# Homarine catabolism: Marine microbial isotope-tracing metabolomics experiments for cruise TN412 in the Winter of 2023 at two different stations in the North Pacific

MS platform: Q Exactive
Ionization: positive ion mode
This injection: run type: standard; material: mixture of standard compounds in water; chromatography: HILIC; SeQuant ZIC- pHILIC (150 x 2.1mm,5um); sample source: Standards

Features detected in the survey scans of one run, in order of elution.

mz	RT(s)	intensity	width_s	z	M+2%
73.040	1389	3.3e4	26	-	-
213.077	1389	3.3e4	31	-	-
222.112	1389	3.0e4	17	-	-
140.997	1390	1.3e5	34	-	-
70.066	1390	7.5e4	9	-	-
167.047	1390	7.0e4	37	-	-
70.041	1390	2.6e4	23	-	-
73.077	1391	1.0e5	20	-	-
88.024	1391	4.4e4	12	-	-
116.082	1391	2.9e4	26	-	-
76.076	1391	2.6e4	6	-	-
100.087	1392	8.0e4	6	-	-
161.013	1392	3.5e4	12	-	-
69.045	1393	1.0e5	10	-	-
60.057	1393	3.6e4	10	-	-
319.114	1393	3.0e4	74	-	-
111.081	1393	2.8e4	5	-	-
497.919	1393	2.5e4	23	-	-
110.060	1393	2.4e4	61	-	-
126.041	1394	8.9e4	183	-	-
500.949	1394	2.5e4	13	-	-
269.011	1395	1.5e5	460	-	-
124.087	1395	9.5e4	10	-	-
127.050	1395	2.7e4	14	-	-
172.116	1395	2.4e4	22	-	-
240.998	1396	1.1e5	94	-	-
141.005	1396	8.8e4	95	-	-
227.018	1396	8.8e4	115	-	-
334.090	1396	4.1e4	54	-	-
159.975	1396	2.9e4	5	-	-
109.065	1396	2.8e4	27	-	-
127.075	1396	2.8e4	87	-	-
94.546	1397	9.7e4	19	-	-
314.998	1397	7.6e4	86	1	-
328.978	1397	3.8e4	34	-	-
118.123	1397	3.0e4	33	-	-
503.913	1397	2.9e4	64	-	-
230.936	1397	2.6e4	8	-	-
197.995	1398	3.2e4	18	-	-
352.980	1398	3.2e4	51	-	-
